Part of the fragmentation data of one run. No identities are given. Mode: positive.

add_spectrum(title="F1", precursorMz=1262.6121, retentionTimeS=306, msms=[(169.098,17),(169.131,12),(183.154,31),(197.130,18),(198.125,21),(203.119,16),(211.143,37),(226.118,100),(227.121,21),(231.118,14),(309.158,12),(323.171,29),(327.167,19),(339.202,14),(342.184,12),(388.169,14),(408.262,14),(410.240,17),(415.254,13),(436.253,32),(437.253,13),(438.309,16),(511.288,15),(598.309,25),(624.365,22),(625.379,15),(697.375,14),(1060.620,15)])

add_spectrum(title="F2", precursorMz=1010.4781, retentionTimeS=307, msms=[(110.072,14),(115.088,16),(120.083,10),(136.074,11),(169.133,10),(183.148,40),(197.130,20),(198.122,18),(211.144,44),(217.133,15),(226.119,100),(226.150,19),(245.128,15),(323.172,34),(354.178,18),(396.221,10),(420.236,11),(436.251,17),(437.255,10),(453.247,19),(465.215,11),(470.242,12),(511.286,19),(598.304,16),(604.833,16),(624.381,17),(697.372,10),(776.465,17)])

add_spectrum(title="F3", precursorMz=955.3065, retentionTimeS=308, msms=[(120.080,17),(136.074,16),(138.056,11),(169.134,12),(183.149,38),(197.128,20),(198.125,19),(203.118,14),(211.143,31),(212.143,14),(217.133,14),(226.119,100),(226.151,14),(233.126,16),(324.227,21),(327.170,15),(339.206,13),(340.163,16),(354.173,13),(410.240,21),(436.244,11),(453.269,11),(578.302,17),(629.333,12),(698.345,15),(716.354,16),(776.463,12),(946.533,12)])

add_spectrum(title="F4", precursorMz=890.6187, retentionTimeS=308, msms=[(110.074,20),(115.089,28),(120.081,19),(129.109,15),(173.127,18),(183.149,46),(187.141,14),(195.113,24),(198.123,34),(200.138,18),(211.146,51),(212.146,18),(217.135,24),(226.120,100),(227.118,20),(233.139,18),(245.130,28),(257.122,15),(268.165,14),(323.168,18),(340.162,18),(387.197,14),(436.252,28),(453.243,20),(507.222,24),(624.375,35),(629.319,26),(873.539,19)])

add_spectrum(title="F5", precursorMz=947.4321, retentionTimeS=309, msms=[(129.103,15),(136.080,14),(169.131,16),(183.149,48),(197.129,16),(198.123,16),(199.106,11),(211.143,46),(226.118,100),(226.158,12),(227.122,22),(243.145,14),(252.107,11),(257.124,11),(261.123,13),(282.182,11),(323.175,14),(340.162,13),(340.243,11),(354.176,26),(367.229,16),(408.268,11),(437.239,12),(448.228,11),(453.241,13),(462.225,11),(474.242,11),(763.439,16)])

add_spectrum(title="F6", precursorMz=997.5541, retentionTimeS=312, msms=[(101.072,10),(110.075,10),(169.132,12),(183.149,40),(197.129,14),(198.124,17),(203.120,13),(211.143,38),(217.134,10),(226.119,100),(233.130,10),(286.141,17),(323.175,16),(339.200,11),(354.178,16),(396.228,12),(426.238,10),(436.252,16),(453.247,16),(467.250,11),(470.244,11),(507.225,13),(511.286,13),(552.312,10),(565.309,10),(624.370,20),(697.365,13),(729.410,10)])

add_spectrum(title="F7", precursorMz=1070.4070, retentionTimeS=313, msms=[(110.074,14),(120.081,11),(169.134,31),(181.098,15),(183.149,34),(184.156,17),(197.127,24),(198.129,19),(203.120,20),(211.143,38),(226.121,100),(245.126,19),(310.214,13),(323.176,15),(344.195,11),(354.178,22),(367.230,17),(436.256,26),(438.304,13),(448.233,12),(453.245,14),(507.221,12),(511.284,15),(624.381,19),(755.441,12),(862.470,13),(947.536,15),(948.542,12)])

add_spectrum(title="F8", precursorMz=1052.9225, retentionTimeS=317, msms=[(101.072,15),(155.117,23),(169.134,19),(183.150,49),(197.129,17),(198.123,17),(203.121,33),(211.143,38),(226.119,100),(231.117,20),(257.124,12),(309.156,14),(323.172,25),(324.229,14),(327.167,15),(339.201,14),(354.176,26),(436.259,22),(438.307,17),(453.245,18),(507.229,13),(509.307,12),(511.286,29),(598.300,21),(624.369,26),(697.365,17),(836.515,18),(862.471,16)])

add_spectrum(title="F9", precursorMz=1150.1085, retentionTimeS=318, msms=[(110.070,18),(169.134,23),(183.148,56),(197.129,43),(198.125,28),(203.122,37),(211.143,67),(226.120,100),(226.155,24),(231.114,33),(310.214,24),(323.172,31),(327.165,31),(328.172,29),(354.173,27),(396.220,17),(436.254,67),(440.250,19),(448.233,18),(511.286,20),(540.318,18),(598.302,19),(697.375,16),(862.478,24),(905.483,16),(1059.618,20),(1143.644,24),(1144.644,17)])

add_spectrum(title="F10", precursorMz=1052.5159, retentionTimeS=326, msms=[(169.133,44),(183.149,85),(197.127,36),(203.120,51),(211.144,51),(226.120,100),(226.153,19),(230.115,18),(231.118,20),(257.126,22),(308.203,19),(323.169,32),(327.171,34),(382.214,17),(410.250,19),(415.254,18),(422.238,19),(436.259,41),(438.308,20),(452.282,18),(453.252,25),(511.285,24),(572.335,18),(606.359,17),(624.372,22),(663.414,18),(808.421,18),(862.475,21)])

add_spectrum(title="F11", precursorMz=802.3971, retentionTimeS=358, msms=[(122.061,10),(134.061,6),(140.073,9),(152.069,31),(170.084,15),(184.070,6),(188.092,10),(189.094,5),(217.141,8),(220.036,15),(294.073,16),(306.067,6),(337.274,95),(338.279,28),(368.154,6),(426.979,5),(457.018,5),(478.286,13),(538.287,24),(539.293,18),(556.305,100),(557.309,33),(586.316,17),(604.325,9),(733.726,5),(766.372,11),(767.387,5),(784.377,7)])

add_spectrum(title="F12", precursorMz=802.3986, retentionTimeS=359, msms=[(110.069,3),(135.063,4),(140.070,10),(151.005,4),(152.072,13),(170.084,4),(184.074,4),(188.092,10),(220.036,12),(250.045,6),(291.190,4),(294.070,6),(326.848,4),(337.276,69),(338.278,26),(339.289,5),(345.027,4),(538.294,16),(539.294,11),(556.302,100),(557.302,25),(558.319,5),(568.319,6),(586.315,11),(587.319,6),(604.320,6),(605.327,4),(606.328,3)])

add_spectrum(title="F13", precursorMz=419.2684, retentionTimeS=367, msms=[(211.102,10),(229.109,15),(247.122,67),(248.126,7),(265.132,100),(266.137,12),(267.132,4),(283.141,13),(401.257,5),(419.267,2)])

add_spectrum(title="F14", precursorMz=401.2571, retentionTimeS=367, msms=[(211.100,14),(229.111,16),(229.150,3),(247.122,52),(248.126,7),(249.155,6),(265.133,100),(265.175,3),(266.133,10),(267.127,2),(270.142,2),(283.149,10),(287.154,3)])

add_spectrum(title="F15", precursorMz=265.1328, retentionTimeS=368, msms=[(84.963,3),(109.103,3),(115.050,3),(127.003,3),(147.038,3),(157.052,2),(174.047,2),(179.077,3),(206.974,3),(209.080,2),(211.104,19),(229.110,39),(229.162,4),(230.119,2),(247.121,86),(247.306,3),(248.132,3),(265.132,100)])

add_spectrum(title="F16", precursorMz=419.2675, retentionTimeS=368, msms=[(211.101,10),(217.083,2),(229.112,19),(247.121,54),(248.126,5),(265.133,100),(266.137,15),(283.143,12),(288.151,2),(361.067,2),(377.079,2)])

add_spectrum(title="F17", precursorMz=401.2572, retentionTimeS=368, msms=[(131.004,3),(184.071,3),(185.058,3),(200.978,4),(205.057,4),(211.100,8),(215.020,3),(229.109,22),(230.114,4),(237.978,3),(244.102,3),(247.122,83),(249.156,6),(250.156,4),(265.090,3),(265.133,100),(266.136,11),(267.132,5),(269.010,3),(283.140,10),(291.175,3),(309.174,9),(310.170,5),(325.170,3),(359.254,6),(372.081,3),(385.100,3),(392.945,4)])

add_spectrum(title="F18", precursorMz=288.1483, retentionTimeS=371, msms=[(97.063,8),(122.065,6),(122.083,7),(123.115,6),(146.098,7),(146.975,6),(165.977,9),(170.918,7),(179.047,7),(185.129,6),(189.107,6),(211.098,15),(216.922,6),(229.041,6),(229.116,11),(230.889,8),(241.048,6),(242.242,7),(247.088,11),(247.122,69),(247.189,8),(257.043,8),(260.205,16),(263.090,7),(265.132,100),(265.174,8),(267.128,7),(283.141,13)])

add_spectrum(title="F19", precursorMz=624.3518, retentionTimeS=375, msms=[(337.274,3),(393.972,3),(413.980,2),(455.983,2),(475.996,3),(477.991,4),(540.003,13),(558.020,3),(622.029,100)])

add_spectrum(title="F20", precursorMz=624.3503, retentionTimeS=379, msms=[(136.075,4),(154.085,5),(172.098,3),(234.052,7),(289.948,2),(290.081,3),(337.274,23),(338.274,4),(393.966,2),(415.974,4),(455.984,4),(475.990,5),(477.988,5),(540.006,12),(552.309,2),(558.018,5),(570.317,7),(622.028,100)])

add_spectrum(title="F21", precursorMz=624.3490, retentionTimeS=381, msms=[(275.154,8),(293.163,4),(313.167,3),(331.180,5),(331.955,2),(337.271,4),(393.969,3),(475.988,2),(477.990,7),(540.006,12),(558.021,3),(622.026,100)])

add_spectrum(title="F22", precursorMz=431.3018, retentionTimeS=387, msms=[(95.086,6),(112.029,24),(112.992,3),(121.034,5),(131.002,21),(149.011,32),(167.023,47),(183.176,6),(185.035,10),(191.022,3),(203.112,32),(212.118,5),(223.049,100),(224.054,4),(239.132,11),(257.143,26),(257.211,17),(275.154,85),(276.156,8),(293.164,39),(294.195,40),(294.695,10),(311.174,3),(313.169,5),(331.179,69),(332.181,8),(349.191,80),(350.192,9)])

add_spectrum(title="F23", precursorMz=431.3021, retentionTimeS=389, msms=[(109.101,9),(112.029,9),(131.002,29),(149.013,46),(167.023,53),(171.017,7),(183.176,14),(185.036,10),(191.021,6),(203.112,41),(205.039,5),(212.120,9),(223.049,72),(224.054,17),(239.132,15),(240.139,7),(257.145,33),(257.212,14),(275.152,100),(276.156,15),(293.164,49),(294.194,35),(294.699,10),(311.175,5),(331.180,53),(332.185,12),(349.191,85),(350.193,6)])

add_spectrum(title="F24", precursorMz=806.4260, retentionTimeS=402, msms=[(93.037,3),(122.063,5),(134.062,3),(140.073,11),(152.071,9),(153.075,6),(170.082,4),(188.100,3),(220.034,14),(250.046,3),(286.071,3),(294.081,4),(341.303,100),(342.310,21),(350.146,4),(542.320,20),(543.326,6),(560.335,66),(561.337,26),(562.340,9),(572.333,4),(590.342,6),(591.344,4),(608.354,4),(626.364,3),(770.415,4),(788.431,5),(806.428,5)])

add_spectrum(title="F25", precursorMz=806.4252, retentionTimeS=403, msms=[(123.068,6),(140.074,7),(152.073,4),(163.013,5),(170.078,4),(188.095,14),(220.035,9),(324.195,4),(337.079,4),(341.307,100),(342.305,39),(343.319,4),(401.160,4),(482.323,8),(538.301,4),(542.320,20),(543.324,7),(544.340,4),(560.334,80),(561.336,26),(562.352,4),(572.330,4),(581.543,4),(590.337,19),(608.367,7),(620.283,5),(789.425,5),(806.429,7)])

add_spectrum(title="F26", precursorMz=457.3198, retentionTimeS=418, msms=[(239.132,15),(257.143,34),(275.154,100),(276.156,11),(277.187,6),(293.164,48),(294.166,8),(311.174,7)])

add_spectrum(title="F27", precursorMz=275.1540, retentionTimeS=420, msms=[(140.085,2),(141.074,2),(145.015,2),(149.023,1),(149.053,2),(157.984,1),(163.030,1),(165.012,2),(165.133,1),(174.088,2),(179.166,2),(187.149,1),(192.053,2),(223.165,2),(225.168,1),(238.149,1),(239.133,19),(240.132,2),(241.107,2),(241.165,2),(243.091,1),(255.173,2),(257.141,25),(258.149,7),(259.155,2),(269.927,1),(273.149,1),(275.153,100)])

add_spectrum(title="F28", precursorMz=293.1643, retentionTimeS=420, msms=[(84.961,4),(102.957,4),(147.037,3),(155.975,2),(157.056,3),(162.987,2),(168.010,2),(192.063,2),(206.010,2),(219.172,4),(228.151,2),(231.189,2),(239.135,17),(240.134,3),(243.253,3),(257.142,27),(258.146,3),(275.152,100),(276.155,17),(277.160,3),(282.833,2),(293.161,45)])

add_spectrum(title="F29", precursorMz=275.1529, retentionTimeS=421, msms=[(91.054,2),(141.021,2),(143.083,2),(149.012,7),(155.036,2),(156.993,2),(161.062,2),(163.107,2),(166.011,2),(175.060,2),(179.019,3),(184.950,2),(193.071,3),(204.802,2),(231.090,2),(239.132,31),(251.123,2),(254.195,2),(256.262,2),(256.921,2),(257.141,37),(258.145,3),(259.150,2),(259.168,2),(267.131,3),(271.014,2),(275.153,100)])

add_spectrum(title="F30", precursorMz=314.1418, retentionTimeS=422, msms=[(82.977,6),(105.035,12),(107.955,7),(119.088,6),(128.961,6),(149.063,23),(166.040,5),(188.984,4),(205.156,5),(217.048,4),(218.163,5),(239.127,12),(255.101,8),(256.105,5),(257.142,21),(257.243,6),(258.145,6),(269.005,5),(269.096,6),(271.103,19),(275.154,100),(275.268,6),(276.147,6),(291.144,7),(293.163,40),(309.132,6),(311.174,15),(312.188,4)])

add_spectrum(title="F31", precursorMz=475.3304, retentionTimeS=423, msms=[(189.006,2),(207.127,2),(239.133,18),(240.134,3),(241.076,3),(257.043,2),(257.107,3),(257.142,15),(258.144,4),(261.029,4),(263.087,3),(273.056,3),(275.153,100),(276.158,21),(279.157,2),(291.117,2),(293.162,50),(294.168,10),(301.023,2),(311.174,7),(313.177,3),(346.110,2),(383.075,2),(422.911,2),(428.021,3),(429.221,2),(443.682,2),(457.311,2)])

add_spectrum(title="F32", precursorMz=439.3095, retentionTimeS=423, msms=[(84.061,2),(95.083,2),(117.078,3),(121.059,2),(137.010,2),(140.073,3),(143.061,2),(189.000,2),(192.978,2),(198.998,3),(239.132,15),(240.134,2),(241.123,2),(257.142,11),(275.153,100),(276.163,9),(277.157,5),(278.035,2),(279.165,2),(291.134,2),(293.164,33),(293.228,2),(294.170,7),(297.050,2),(311.174,5),(319.225,4),(322.830,2),(437.198,3)])

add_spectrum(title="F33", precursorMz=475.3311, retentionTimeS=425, msms=[(148.993,5),(158.906,4),(172.983,3),(175.029,3),(213.966,3),(216.084,4),(223.035,3),(233.071,4),(239.127,16),(247.074,3),(257.144,21),(272.100,4),(275.152,100),(275.260,4),(276.156,19),(277.148,7),(279.140,5),(280.974,3),(293.162,43),(294.159,8),(311.184,10),(318.993,9),(320.225,3),(341.203,3),(353.217,4),(374.282,3),(393.061,4),(428.824,4)])

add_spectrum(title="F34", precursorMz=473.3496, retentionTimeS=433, msms=[(112.029,22),(131.002,26),(149.012,21),(167.023,43),(211.208,5),(217.126,53),(218.128,6),(223.049,77),(226.132,6),(267.164,22),(268.169,5),(285.173,21),(285.244,17),(286.181,9),(286.248,4),(303.184,100),(304.188,15),(305.188,6),(321.196,26),(322.226,49),(322.728,24),(323.233,8),(331.232,9),(341.202,6),(359.210,70),(360.213,7),(377.221,59),(378.231,5)])

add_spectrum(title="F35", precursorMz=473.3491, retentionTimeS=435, msms=[(112.028,16),(121.033,8),(131.001,15),(149.012,30),(167.023,35),(185.034,4),(191.021,6),(198.123,3),(205.039,4),(211.202,4),(217.127,34),(223.050,50),(226.135,9),(267.164,11),(285.174,24),(285.243,18),(286.180,5),(303.184,100),(304.189,7),(321.195,18),(322.226,44),(322.727,9),(323.225,5),(331.236,4),(359.211,53),(360.215,12),(377.222,43),(378.226,4)])

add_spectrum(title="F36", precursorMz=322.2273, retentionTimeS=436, msms=[(95.086,3),(99.120,3),(100.992,5),(109.100,5),(111.041,3),(112.031,4),(112.993,9),(116.985,3),(125.128,3),(128.990,3),(131.001,19),(149.013,17),(156.085,4),(167.022,32),(211.208,7),(223.047,17),(224.059,4),(229.215,8),(247.225,3),(248.006,4),(267.162,18),(285.175,14),(285.240,7),(286.176,6),(297.125,3),(303.185,100),(304.190,10),(317.160,3)])

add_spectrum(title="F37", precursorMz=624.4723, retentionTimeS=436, msms=[(217.127,9),(223.051,5),(226.137,2),(285.241,2),(303.186,6),(321.239,4),(322.227,19),(322.727,11),(323.232,2),(323.258,2),(325.235,100),(326.238,9),(359.210,6),(377.225,5),(475.991,2),(477.990,4),(540.002,7),(558.016,4),(622.028,65)])

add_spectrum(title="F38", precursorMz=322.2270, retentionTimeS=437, msms=[(93.072,6),(95.086,7),(98.979,9),(112.991,6),(119.002,6),(124.990,6),(131.000,24),(135.109,5),(146.993,5),(149.011,29),(151.075,5),(163.026,5),(167.024,38),(167.181,5),(170.996,6),(178.977,6),(211.204,5),(223.050,20),(224.052,7),(267.161,14),(283.158,8),(285.175,39),(285.244,6),(286.248,5),(297.119,5),(301.167,18),(303.185,100),(304.188,8)])

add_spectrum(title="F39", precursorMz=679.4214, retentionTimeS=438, msms=[(185.073,4),(267.164,8),(285.176,26),(286.173,4),(303.184,100),(303.244,5),(304.191,13),(321.196,27),(325.237,6),(341.198,22),(355.208,5),(359.209,38),(360.214,6),(365.146,5),(373.225,4),(375.251,28),(376.246,5),(377.173,6),(377.218,13),(378.181,4),(378.227,5),(551.402,10),(569.406,16),(570.412,7),(571.415,4),(587.418,10),(622.031,3),(643.436,6)])

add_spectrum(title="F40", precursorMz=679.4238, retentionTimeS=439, msms=[(167.032,4),(184.071,4),(267.166,18),(285.173,25),(286.175,5),(286.260,3),(303.185,100),(304.189,14),(321.199,17),(339.701,5),(341.200,23),(357.229,5),(359.209,42),(360.215,7),(361.225,4),(375.250,18),(376.250,5),(377.180,4),(377.217,20),(379.173,5),(395.187,5),(433.248,4),(551.405,12),(569.413,17),(570.412,8),(587.425,7),(588.423,5),(643.453,4)])

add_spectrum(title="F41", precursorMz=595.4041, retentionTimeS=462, msms=[(301.204,2),(313.274,2),(317.181,70),(318.184,12),(335.191,100),(336.194,16),(337.195,2)])

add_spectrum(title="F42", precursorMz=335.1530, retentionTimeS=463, msms=[(131.000,10),(136.988,10),(140.984,21),(142.997,13),(147.003,11),(153.995,25),(157.018,12),(159.009,10),(165.009,11),(167.000,29),(167.028,20),(170.997,11),(174.990,22),(183.017,9),(183.029,11),(184.987,9),(185.014,25),(189.007,36),(191.003,12),(199.007,10),(201.006,11),(225.040,13),(245.107,13),(255.069,10),(279.088,11),(317.181,100),(318.183,30),(333.148,15)])

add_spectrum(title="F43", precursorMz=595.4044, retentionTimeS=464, msms=[(299.127,2),(313.278,3),(317.179,76),(318.186,10),(320.180,2),(335.190,100),(336.195,15),(337.195,4),(339.294,3),(353.197,4),(358.200,2)])

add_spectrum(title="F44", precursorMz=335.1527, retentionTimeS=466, msms=[(95.087,9),(112.992,8),(115.978,7),(130.998,9),(138.987,9),(139.012,8),(142.999,14),(149.012,10),(149.058,13),(150.998,8),(154.998,8),(156.980,22),(164.998,16),(169.013,12),(171.005,8),(174.989,20),(176.987,11),(177.992,10),(182.998,10),(189.001,17),(197.011,14),(198.017,9),(279.097,13),(317.178,100),(318.183,26),(319.208,9),(331.142,7),(333.154,8)])

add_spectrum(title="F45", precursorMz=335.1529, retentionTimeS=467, msms=[(91.055,11),(110.972,11),(128.984,14),(131.004,23),(143.000,18),(153.989,18),(155.004,20),(156.980,20),(157.017,19),(159.012,11),(166.999,22),(168.991,27),(174.993,18),(175.027,12),(176.984,21),(179.018,28),(185.009,26),(189.007,23),(191.000,33),(192.994,15),(207.056,25),(212.034,12),(301.199,16),(317.178,100),(318.179,14),(319.190,18),(331.137,11),(333.149,17)])

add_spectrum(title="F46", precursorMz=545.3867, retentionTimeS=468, msms=[(108.957,2),(140.067,3),(184.082,4),(201.012,2),(213.001,3),(214.832,3),(243.019,2),(245.111,3),(245.980,2),(275.071,3),(301.145,2),(312.130,2),(317.180,61),(318.187,10),(319.189,3),(320.190,2),(321.900,2),(335.191,100),(336.195,26),(337.193,2),(345.088,2),(353.197,3),(363.290,3),(384.224,2),(482.880,3),(485.246,2),(511.190,3),(528.480,2)])

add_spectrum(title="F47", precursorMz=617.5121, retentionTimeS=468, msms=[(105.036,7),(184.079,27),(264.270,6),(279.198,8),(289.942,6),(301.212,8),(303.185,5),(305.040,6),(314.282,6),(333.173,6),(335.261,11),(338.398,6),(341.180,13),(342.176,6),(353.873,6),(356.216,8),(365.263,6),(373.754,6),(436.317,7),(438.271,6),(475.996,6),(477.988,10),(478.060,6),(496.861,6),(537.593,6),(540.006,24),(558.031,8),(617.510,100)])

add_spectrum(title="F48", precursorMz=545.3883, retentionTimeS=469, msms=[(115.964,2),(117.086,2),(121.104,2),(168.040,2),(177.043,2),(197.010,2),(207.065,2),(235.161,2),(236.890,2),(265.135,2),(267.033,2),(317.179,83),(318.175,7),(319.172,4),(335.192,100),(336.197,16),(337.201,5),(353.203,3),(358.213,2),(392.039,2),(411.116,2),(413.822,2),(495.002,2),(529.130,2)])

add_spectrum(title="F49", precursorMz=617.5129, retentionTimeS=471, msms=[(118.982,14),(135.116,22),(166.980,12),(167.033,13),(184.072,29),(184.998,16),(187.967,13),(191.022,24),(223.014,19),(264.267,14),(303.232,13),(309.176,15),(313.207,20),(317.172,14),(318.184,16),(353.964,13),(368.967,12),(372.206,15),(377.184,50),(379.182,27),(391.108,12),(393.967,14),(413.986,14),(415.969,12),(455.984,15),(540.010,47),(597.449,12),(617.509,100)])

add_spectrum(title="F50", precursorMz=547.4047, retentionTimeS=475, msms=[(258.887,2),(293.181,29),(294.185,5),(311.190,100),(312.194,25),(313.197,5),(313.224,3),(329.201,92),(330.205,15),(331.231,2),(333.198,3),(412.279,2),(547.413,2)])

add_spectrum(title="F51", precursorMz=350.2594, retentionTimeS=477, msms=[(81.078,7),(95.085,17),(109.100,7),(123.115,6),(128.986,7),(131.002,21),(149.013,17),(151.018,11),(157.018,12),(158.975,6),(167.021,26),(171.001,11),(187.012,7),(189.007,9),(197.065,6),(203.017,6),(205.039,7),(223.053,12),(239.241,7),(240.243,12),(250.132,7),(295.201,8),(313.204,33),(313.273,64),(314.212,8),(314.280,9),(331.218,100),(332.218,19)])

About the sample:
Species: Homo sapiens
Acquired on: maXis
Clinical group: healthy
Extract: methanol-water (4:1)
Method: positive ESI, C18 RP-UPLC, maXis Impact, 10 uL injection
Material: breast milk
